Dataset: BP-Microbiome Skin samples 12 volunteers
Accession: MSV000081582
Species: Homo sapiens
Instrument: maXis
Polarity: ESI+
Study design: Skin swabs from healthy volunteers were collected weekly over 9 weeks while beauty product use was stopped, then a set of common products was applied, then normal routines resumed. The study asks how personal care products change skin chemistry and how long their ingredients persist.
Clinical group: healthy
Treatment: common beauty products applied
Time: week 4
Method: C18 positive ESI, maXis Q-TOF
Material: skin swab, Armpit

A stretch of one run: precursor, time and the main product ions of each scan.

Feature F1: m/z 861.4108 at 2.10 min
131.066 (6), 183.045 (18), 185.021 (6), 209.023 (6), 225.051 (9), 268.092 (10), 279.104 (7), 310.101 (7), 313.113 (20), 327.127 (7), 329.113 (11), 373.099 (24), 437.039 (6), 450.182 (6), 457.201 (7), 459.176 (14), 484.166 (7), 501.184 (20), 502.190 (15), 587.260 (100), 588.258 (30), 589.264 (7)

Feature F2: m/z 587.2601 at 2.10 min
166.119 (15), 183.042 (26), 184.044 (17), 185.021 (24), 242.080 (14), 248.174 (17), 268.093 (22), 286.112 (15), 296.055 (15), 297.141 (24), 310.105 (25), 313.115 (90), 313.158 (15), 314.119 (19), 330.108 (14), 373.095 (23), 400.159 (14), 415.116 (15), 458.095 (15), 459.168 (17), 501.166 (15), 587.256 (100)

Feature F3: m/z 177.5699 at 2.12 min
83.086 (28), 84.096 (16), 89.963 (11), 97.989 (19), 122.017 (18), 124.006 (24), 125.962 (14), 129.091 (15), 142.017 (34), 147.959 (15), 148.051 (13), 150.019 (14), 150.070 (19), 154.043 (17), 157.054 (55), 158.965 (14), 160.033 (17), 166.062 (100), 167.055 (15), 170.083 (18), 172.983 (8), 175.065 (61)

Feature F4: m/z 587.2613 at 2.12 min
213.011 (24), 219.062 (19), 221.043 (26), 226.084 (20), 227.032 (33), 230.044 (21), 258.079 (33), 263.062 (21), 274.115 (18), 297.139 (41), 311.107 (24), 313.117 (100), 315.134 (26), 327.135 (19), 329.109 (61), 332.080 (21), 348.099 (19), 353.109 (20), 355.102 (22), 374.099 (31), 585.264 (19), 587.255 (83)

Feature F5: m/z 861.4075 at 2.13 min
183.042 (39), 201.053 (12), 257.153 (15), 271.092 (15), 277.979 (13), 279.074 (15), 281.077 (14), 310.115 (12), 312.093 (14), 313.116 (12), 327.133 (13), 329.108 (19), 344.193 (14), 373.108 (25), 415.110 (23), 449.161 (11), 501.180 (29), 502.174 (16), 587.257 (100), 588.263 (27), 691.724 (12), 713.294 (16)

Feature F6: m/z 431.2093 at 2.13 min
111.080 (35), 130.051 (28), 130.066 (33), 131.057 (23), 160.028 (26), 185.021 (20), 201.048 (21), 201.076 (21), 209.055 (25), 210.082 (25), 243.061 (24), 251.987 (22), 254.153 (25), 257.148 (100), 258.187 (22), 275.158 (22), 275.222 (22), 301.992 (20), 337.163 (22), 346.021 (22), 349.127 (23), 382.275 (28)

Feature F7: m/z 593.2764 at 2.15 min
185.013 (27), 191.039 (31), 233.045 (27), 236.141 (22), 277.970 (30), 279.131 (27), 297.135 (30), 308.190 (26), 309.129 (25), 319.123 (100), 320.112 (31), 321.148 (28), 360.080 (34), 378.135 (27), 402.134 (25), 407.020 (25), 445.097 (23), 464.988 (25), 475.228 (23), 481.175 (22), 492.112 (31), 536.507 (26)

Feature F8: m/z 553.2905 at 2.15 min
110.068 (42), 159.073 (46), 162.022 (57), 195.070 (57), 220.973 (39), 257.153 (54), 275.157 (100), 280.141 (40), 285.007 (50), 313.067 (49), 378.120 (44), 397.103 (37), 410.130 (50), 469.064 (37), 498.993 (58), 515.486 (66), 519.075 (53), 527.492 (82), 531.504 (37), 539.504 (45), 541.015 (55), 542.727 (58)

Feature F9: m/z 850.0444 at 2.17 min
167.938 (15), 213.075 (19), 268.937 (15), 299.919 (15), 319.931 (21), 339.068 (17), 409.949 (19), 431.953 (17), 449.958 (15), 451.963 (14), 515.969 (15), 579.914 (15), 620.788 (15), 628.883 (16), 640.818 (20), 675.979 (33), 712.106 (16), 762.064 (19), 773.228 (20), 807.998 (100), 808.997 (47), 850.044 (36)

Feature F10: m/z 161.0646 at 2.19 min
84.961 (5), 100.991 (17), 102.089 (7), 113.967 (11), 118.997 (15), 125.055 (12), 126.042 (35), 139.055 (23), 139.981 (13), 141.969 (21), 143.072 (5), 143.995 (15), 145.014 (12), 145.119 (8), 148.056 (18), 161.065 (100)

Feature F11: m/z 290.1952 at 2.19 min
83.086 (22), 85.027 (18), 123.047 (22), 139.040 (28), 139.077 (28), 145.049 (24), 150.865 (6), 161.059 (21), 162.022 (27), 179.043 (23), 192.102 (6), 213.110 (33), 216.045 (16), 235.735 (23), 239.089 (20), 255.086 (16), 257.064 (27), 261.025 (15), 273.073 (21), 275.189 (18), 282.963 (30), 290.196 (100)

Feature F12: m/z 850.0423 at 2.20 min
217.954 (19), 236.958 (43), 237.111 (22), 254.968 (21), 283.910 (23), 291.029 (20), 299.937 (29), 319.942 (21), 327.992 (29), 329.026 (22), 342.941 (25), 375.985 (19), 440.191 (22), 519.003 (24), 544.957 (21), 659.103 (21), 660.992 (26), 675.979 (19), 808.003 (100), 808.128 (27), 808.995 (36), 850.048 (70)

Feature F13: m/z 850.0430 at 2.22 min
83.022 (19), 153.002 (22), 224.128 (19), 239.080 (22), 319.949 (17), 329.935 (15), 339.932 (16), 369.083 (18), 449.958 (15), 454.888 (25), 464.079 (15), 516.154 (16), 539.804 (17), 563.979 (32), 637.049 (16), 675.978 (16), 698.959 (17), 719.995 (16), 777.235 (15), 808.000 (100), 808.996 (15), 848.452 (22)

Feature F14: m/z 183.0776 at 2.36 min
84.959 (7), 89.921 (8), 97.975 (8), 113.962 (10), 127.037 (10), 137.963 (7), 139.052 (13), 140.947 (8), 141.956 (31), 142.953 (8), 143.956 (10), 152.060 (11), 156.120 (9), 158.910 (7), 159.968 (20), 160.067 (10), 160.966 (11), 161.064 (22), 165.093 (23), 170.052 (9), 177.067 (11), 183.078 (100)

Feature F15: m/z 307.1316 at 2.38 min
85.071 (45), 91.052 (40), 98.068 (40), 109.098 (34), 115.111 (41), 117.090 (31), 132.099 (27), 144.010 (43), 148.065 (36), 153.992 (33), 162.022 (96), 179.048 (100), 180.048 (35), 181.041 (29), 186.094 (29), 204.109 (37), 205.013 (31), 215.108 (36), 216.846 (34), 231.098 (31), 249.120 (34), 262.166 (41)

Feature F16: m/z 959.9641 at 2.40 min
172.033 (17), 247.936 (13), 260.127 (15), 262.044 (16), 265.178 (15), 345.134 (15), 363.062 (17), 480.992 (13), 523.915 (16), 582.996 (15), 691.019 (17), 701.531 (14), 725.874 (16), 728.061 (13), 733.811 (13), 749.141 (13), 771.002 (16), 796.865 (15), 915.698 (13), 955.295 (16), 958.142 (17), 959.965 (100)

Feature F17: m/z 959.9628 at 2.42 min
158.014 (28), 170.021 (38), 197.110 (30), 211.098 (31), 231.034 (37), 233.042 (26), 277.099 (41), 309.948 (26), 325.222 (30), 359.126 (37), 433.957 (37), 435.043 (25), 438.816 (34), 594.999 (28), 652.789 (29), 787.142 (32), 794.902 (35), 812.757 (33), 855.154 (26), 872.664 (27), 957.980 (27), 959.963 (100)

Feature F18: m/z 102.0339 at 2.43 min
79.016 (37), 88.024 (100), 96.984 (34), 97.028 (33), 97.067 (11), 100.035 (22)

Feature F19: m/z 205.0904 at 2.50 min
104.998 (5), 123.074 (7), 124.086 (6), 141.105 (2), 143.996 (10), 144.992 (8), 145.966 (7), 161.065 (3), 166.093 (6), 169.086 (3), 170.093 (10), 174.070 (9), 183.077 (28), 187.097 (8), 189.045 (8), 189.097 (6), 189.124 (7), 189.149 (6), 190.069 (6), 194.978 (6), 205.091 (100)

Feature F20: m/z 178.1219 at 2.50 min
116.000 (25), 119.049 (37), 120.907 (38), 133.099 (43), 142.085 (43), 147.041 (28), 161.062 (54), 178.124 (100)

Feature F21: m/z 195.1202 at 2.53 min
74.929 (100), 89.061 (80), 93.066 (71), 97.987 (44), 116.996 (74), 120.081 (91), 135.046 (99), 135.065 (67), 165.981 (71), 167.125 (86), 168.141 (67), 174.072 (97), 195.118 (60)

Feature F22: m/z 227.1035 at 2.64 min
145.024 (9), 152.061 (13), 163.125 (4), 167.040 (11), 175.115 (13), 181.146 (11), 183.080 (22), 184.984 (10), 187.964 (11), 189.045 (11), 191.054 (7), 203.236 (6), 205.014 (9), 205.091 (37), 207.052 (21), 227.104 (100)

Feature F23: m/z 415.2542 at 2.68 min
87.046 (43), 97.991 (54), 162.055 (51), 173.072 (42), 177.115 (100), 189.849 (54), 203.145 (54), 214.258 (49), 218.075 (41), 225.117 (46), 230.114 (39), 247.060 (48), 256.090 (52), 261.051 (55), 297.885 (46), 316.969 (50), 322.193 (43), 333.175 (75), 371.884 (39), 375.242 (52), 396.260 (39), 413.214 (41)

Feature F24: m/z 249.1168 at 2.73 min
115.073 (7), 150.060 (9), 161.067 (8), 171.080 (9), 174.072 (10), 175.105 (9), 181.036 (9), 183.080 (11), 189.045 (17), 205.089 (17), 206.094 (9), 207.050 (15), 211.025 (8), 221.070 (10), 225.063 (8), 227.101 (30), 231.164 (9), 233.073 (10), 235.079 (10), 242.117 (9), 246.096 (9), 249.116 (100)

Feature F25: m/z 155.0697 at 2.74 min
83.051 (59), 85.067 (100), 85.929 (40), 95.089 (96), 109.069 (93), 109.103 (96), 109.947 (93), 111.084 (77), 123.045 (77), 127.075 (68), 128.106 (71), 137.096 (59), 149.978 (43)

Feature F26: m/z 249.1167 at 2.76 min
133.065 (11), 139.056 (9), 160.994 (9), 161.065 (14), 168.072 (8), 170.072 (10), 173.069 (8), 173.153 (7), 183.099 (9), 184.044 (10), 187.076 (9), 189.051 (11), 189.162 (9), 191.065 (11), 204.084 (10), 205.090 (13), 215.067 (7), 221.112 (8), 227.104 (25), 231.101 (8), 233.066 (8), 249.114 (100)

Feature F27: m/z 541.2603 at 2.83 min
115.111 (7), 175.028 (6), 175.065 (6), 189.091 (5), 191.120 (7), 219.102 (20), 220.104 (6), 229.930 (6), 237.115 (10), 270.161 (6), 271.129 (8), 298.997 (7), 343.103 (10), 346.018 (6), 356.880 (7), 381.079 (6), 386.984 (5), 498.493 (8), 499.008 (6), 509.973 (8), 527.210 (6), 541.263 (100)

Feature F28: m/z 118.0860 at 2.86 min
107.889 (12), 118.087 (100)

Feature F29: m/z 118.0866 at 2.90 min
85.372 (5), 118.087 (100)

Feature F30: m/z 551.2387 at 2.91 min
89.061 (31), 90.061 (13), 121.897 (17), 133.085 (43), 134.090 (15), 135.090 (15), 177.113 (32), 178.115 (12), 221.138 (13), 265.172 (13), 269.118 (18), 286.085 (15), 295.112 (23), 296.100 (12), 301.112 (13), 443.291 (14), 447.264 (12), 504.305 (17), 519.511 (13), 548.335 (100), 549.336 (15), 551.238 (20)

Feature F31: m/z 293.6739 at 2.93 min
89.060 (75), 89.075 (45), 99.116 (40), 133.087 (68), 166.092 (53), 173.080 (40), 175.094 (45), 177.106 (50), 182.929 (40), 183.077 (59), 184.114 (48), 189.048 (40), 207.052 (40), 210.114 (48), 239.163 (55), 248.161 (48), 251.092 (59), 258.104 (40), 264.285 (47), 271.130 (45), 283.177 (46), 285.162 (100)

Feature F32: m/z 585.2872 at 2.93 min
133.095 (9), 181.049 (16), 193.922 (11), 205.195 (15), 245.040 (10), 271.119 (9), 279.130 (11), 325.174 (12), 325.204 (10), 326.192 (12), 328.132 (10), 340.017 (13), 341.150 (11), 354.163 (11), 412.832 (10), 480.974 (10), 538.069 (11), 538.382 (10), 542.264 (11), 570.384 (11), 583.284 (12), 585.286 (100)

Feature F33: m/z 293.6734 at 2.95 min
89.058 (100), 101.060 (45), 133.085 (56), 133.115 (60), 139.051 (54), 152.056 (53), 166.093 (50), 172.991 (64), 177.112 (52), 183.077 (48), 207.119 (48), 221.132 (53), 227.111 (55), 231.107 (51), 232.926 (59), 233.148 (53), 249.208 (46), 252.104 (42), 271.128 (57), 277.204 (50), 285.171 (62), 291.768 (52)

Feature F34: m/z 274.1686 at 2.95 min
90.063 (19), 91.062 (72), 102.063 (90), 107.085 (92), 111.082 (75), 112.868 (86), 129.062 (76), 133.085 (64), 153.093 (58), 155.099 (86), 174.057 (100), 177.111 (72), 182.056 (68), 193.114 (37), 204.999 (81), 215.085 (32), 255.022 (51), 256.118 (58), 257.080 (94), 257.144 (68)

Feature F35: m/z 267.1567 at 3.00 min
117.097 (8), 143.015 (8), 149.098 (10), 150.053 (6), 177.022 (8), 195.125 (12), 195.940 (6), 204.078 (9), 207.099 (6), 221.008 (6), 221.153 (8), 249.145 (8), 250.122 (11), 267.155 (100)

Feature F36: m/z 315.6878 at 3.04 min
89.058 (41), 133.087 (100), 149.059 (37), 149.078 (34), 152.005 (9), 155.099 (59), 166.091 (52), 178.156 (43), 181.052 (10), 221.132 (35), 225.084 (55), 232.927 (31), 235.052 (18), 274.906 (28), 275.031 (30), 281.141 (39), 283.167 (22)

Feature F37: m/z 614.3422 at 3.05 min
119.097 (68), 181.041 (46), 222.020 (56), 223.997 (50), 244.175 (55), 256.077 (49), 269.090 (66), 273.954 (50), 297.107 (52), 321.137 (51), 329.986 (56), 334.024 (56), 352.232 (43), 370.119 (47), 382.917 (53), 396.126 (48), 413.123 (45), 417.153 (51), 421.207 (46), 441.047 (61), 519.773 (44), 614.340 (100)

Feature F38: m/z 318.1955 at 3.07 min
80.061 (19), 87.051 (19), 88.863 (15), 89.060 (40), 95.087 (14), 102.067 (24), 116.017 (22), 124.082 (15), 133.086 (100), 133.108 (15), 142.092 (16), 146.093 (20), 155.097 (18), 161.118 (14), 168.103 (14), 177.112 (86), 183.139 (14), 186.118 (22), 190.993 (16), 199.126 (15), 300.047 (17), 303.151 (14)

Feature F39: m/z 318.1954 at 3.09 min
80.053 (16), 89.061 (54), 90.065 (17), 102.070 (22), 124.084 (16), 132.069 (15), 133.086 (100), 134.094 (19), 151.109 (14), 155.097 (29), 162.028 (19), 164.111 (23), 165.052 (13), 167.027 (14), 177.112 (21), 178.115 (32), 194.119 (15), 217.122 (15), 221.135 (19), 229.930 (16), 275.879 (16), 301.737 (16)

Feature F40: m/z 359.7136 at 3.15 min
89.058 (63), 129.053 (36), 131.071 (35), 133.085 (67), 144.080 (44), 155.111 (44), 166.092 (100), 167.094 (34), 172.960 (34), 188.104 (36), 189.051 (37), 210.114 (37), 233.072 (70), 233.133 (39), 253.071 (38), 265.159 (38), 327.211 (44), 340.222 (49), 349.218 (38), 351.192 (42), 351.240 (39), 351.692 (42)

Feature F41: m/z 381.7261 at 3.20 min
89.059 (55), 117.090 (27), 133.086 (100), 151.114 (29), 175.093 (31), 177.109 (32), 188.106 (25), 211.106 (27), 220.893 (25), 221.134 (53), 298.166 (25), 323.157 (30), 324.226 (26), 349.224 (25), 351.240 (28), 362.207 (31), 362.725 (47), 363.733 (33), 364.890 (30), 366.064 (29), 373.213 (26), 379.168 (25)

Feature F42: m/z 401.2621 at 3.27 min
89.058 (55), 133.088 (45), 177.112 (54), 188.106 (56), 210.123 (56), 221.135 (74), 239.141 (51), 242.996 (62), 265.042 (49), 265.162 (58), 309.032 (57), 323.011 (52), 351.210 (63), 353.217 (51), 361.182 (49), 363.191 (58), 384.237 (90), 384.722 (51), 386.015 (53), 392.762 (69), 394.249 (56), 399.206 (100)

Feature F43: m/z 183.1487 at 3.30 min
80.949 (12), 84.955 (9), 95.085 (15), 125.060 (4), 141.933 (13), 141.956 (17), 142.891 (7), 142.956 (10), 153.066 (9), 156.053 (9), 156.138 (100), 157.143 (11), 159.968 (56), 160.961 (11), 162.004 (9), 165.045 (12), 170.859 (8), 173.119 (7), 174.007 (10), 178.985 (11), 180.010 (14), 183.151 (94)

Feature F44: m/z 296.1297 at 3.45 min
121.038 (37), 125.033 (100), 127.080 (35), 133.099 (43), 138.073 (29), 141.001 (29), 147.080 (38), 159.994 (25), 165.068 (27), 167.073 (43), 181.081 (36), 187.039 (35), 194.984 (40), 203.105 (27), 206.148 (47), 217.992 (31), 238.011 (26), 240.243 (40), 247.085 (43), 277.145 (33), 278.205 (36), 294.179 (40)

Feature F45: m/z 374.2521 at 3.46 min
97.071 (13), 121.101 (14), 141.999 (18), 145.050 (14), 147.090 (17), 155.109 (14), 160.132 (13), 165.085 (13), 166.047 (17), 171.127 (14), 175.028 (12), 176.816 (13), 181.084 (15), 203.117 (15), 227.159 (16), 246.998 (16), 271.034 (16), 293.084 (13), 297.173 (14), 313.207 (12), 319.160 (13), 374.254 (100)

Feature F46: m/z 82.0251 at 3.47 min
79.021 (100)

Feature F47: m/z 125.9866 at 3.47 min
84.963 (98), 93.987 (100), 123.056 (92)

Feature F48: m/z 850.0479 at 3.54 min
245.936 (22), 267.001 (28), 270.932 (22), 280.971 (29), 285.124 (27), 300.939 (29), 359.955 (31), 403.140 (28), 442.739 (27), 453.202 (23), 465.181 (29), 485.278 (31), 520.036 (24), 558.187 (23), 592.185 (23), 640.904 (22), 643.014 (26), 677.976 (28), 744.220 (23), 808.002 (83), 809.003 (27), 850.047 (100)

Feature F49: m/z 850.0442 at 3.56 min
139.035 (29), 241.122 (31), 246.941 (32), 248.917 (30), 297.926 (54), 300.099 (29), 303.119 (24), 323.078 (24), 359.944 (35), 379.122 (26), 385.137 (31), 441.117 (31), 468.045 (26), 497.232 (26), 532.288 (34), 635.961 (32), 675.985 (37), 678.033 (29), 711.926 (24), 807.996 (100), 823.617 (26), 850.036 (30)

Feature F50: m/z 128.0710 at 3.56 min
82.078 (100), 128.072 (67)

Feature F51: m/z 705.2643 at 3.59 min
181.049 (100), 181.068 (29), 199.057 (40), 203.102 (32), 243.120 (30), 256.892 (27), 266.144 (25), 302.995 (32), 313.091 (29), 313.116 (33), 343.103 (40), 345.171 (44), 347.109 (27), 355.155 (26), 376.112 (33), 426.043 (40), 456.182 (29), 465.249 (27), 561.654 (33), 588.905 (29), 618.521 (36), 703.111 (26)

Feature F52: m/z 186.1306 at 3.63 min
93.078 (30), 122.066 (14), 123.118 (39), 127.099 (29), 128.979 (29), 133.951 (40), 140.066 (32), 143.060 (39), 145.105 (28), 146.012 (20), 146.103 (24), 161.100 (28), 162.009 (33), 163.116 (100), 163.910 (40), 164.113 (49), 165.121 (36), 167.068 (24), 171.101 (29), 181.122 (38), 181.949 (22), 186.128 (44)

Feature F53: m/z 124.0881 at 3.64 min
82.069 (59), 124.089 (100)

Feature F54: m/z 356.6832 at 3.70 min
104.107 (100), 116.914 (39), 125.000 (55), 130.098 (50), 179.105 (37), 184.073 (84), 257.144 (47), 266.115 (47), 268.161 (67), 274.152 (45), 276.983 (38), 288.204 (47), 299.149 (38), 300.131 (59), 316.102 (44), 317.188 (47), 320.991 (47), 323.186 (40), 327.071 (39), 340.163 (38), 355.129 (47), 355.170 (59)

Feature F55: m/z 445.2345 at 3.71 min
107.048 (16), 113.062 (23), 144.009 (20), 159.115 (20), 162.085 (19), 167.030 (18), 216.048 (20), 226.106 (22), 228.119 (16), 229.144 (19), 292.098 (17), 310.179 (17), 329.117 (52), 330.115 (17), 331.133 (100), 332.138 (17), 342.220 (16), 383.251 (17), 387.184 (23), 427.230 (17), 443.226 (28), 445.238 (81)

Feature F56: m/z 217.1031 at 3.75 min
91.050 (34), 123.083 (34), 132.106 (32), 139.115 (36), 141.091 (30), 161.128 (39), 170.153 (23), 171.986 (31), 173.002 (37), 176.985 (44), 180.120 (43), 181.122 (29), 188.128 (30), 217.105 (100)

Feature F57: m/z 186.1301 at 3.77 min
90.973 (23), 99.061 (21), 126.919 (19), 127.096 (25), 130.950 (11), 141.143 (20), 142.094 (25), 144.000 (26), 145.104 (42), 146.108 (34), 162.007 (27), 163.115 (100), 164.110 (34), 165.014 (11), 166.958 (16), 181.130 (29), 182.124 (29), 186.127 (59)

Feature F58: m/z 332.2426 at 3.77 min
95.087 (21), 107.044 (20), 110.081 (22), 116.016 (49), 137.061 (20), 144.046 (22), 145.052 (18), 145.105 (27), 149.060 (37), 157.121 (19), 162.020 (81), 168.082 (21), 173.025 (20), 242.185 (27), 254.198 (22), 261.935 (20), 266.919 (18), 295.130 (22), 310.074 (23), 318.173 (58), 318.210 (22), 332.243 (100)

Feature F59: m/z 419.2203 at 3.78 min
76.024 (77), 99.089 (85), 116.015 (71), 123.079 (88), 140.066 (67), 162.023 (85), 167.071 (100), 183.064 (65), 190.057 (90), 205.086 (91), 211.072 (67), 231.083 (73), 235.092 (68), 241.175 (68), 265.101 (82), 303.061 (76), 351.877 (73), 359.793 (80), 371.152 (78), 372.156 (77), 373.138 (73), 419.220 (68)

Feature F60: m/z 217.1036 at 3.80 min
123.081 (27), 133.970 (29), 135.928 (23), 139.068 (11), 187.128 (21), 194.981 (22), 196.087 (23), 198.136 (22), 217.102 (100)

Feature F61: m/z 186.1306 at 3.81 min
79.018 (25), 109.065 (20), 109.103 (36), 127.098 (34), 134.110 (23), 143.999 (30), 145.098 (22), 163.003 (28), 163.116 (100), 163.913 (9), 163.971 (13), 164.009 (27), 164.065 (35), 164.118 (43), 169.086 (20), 181.132 (7)

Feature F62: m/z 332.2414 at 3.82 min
85.032 (18), 99.069 (21), 114.932 (13), 135.077 (13), 145.055 (40), 149.052 (14), 164.925 (19), 171.098 (14), 192.888 (15), 196.817 (15), 205.153 (15), 215.030 (19), 227.132 (21), 230.053 (13), 234.041 (18), 255.194 (14), 270.939 (14), 279.065 (12), 289.116 (13), 310.974 (14), 315.131 (17), 332.242 (100)

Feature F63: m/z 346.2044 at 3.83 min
95.099 (41), 116.017 (58), 119.093 (59), 149.132 (64), 161.102 (49), 161.934 (36), 162.053 (53), 163.023 (39), 185.092 (48), 189.119 (37), 195.170 (42), 211.161 (38), 225.184 (100), 241.159 (53), 266.144 (41), 293.220 (45), 308.036 (41), 311.234 (59), 314.158 (42), 330.159 (47), 332.178 (42), 346.209 (59)
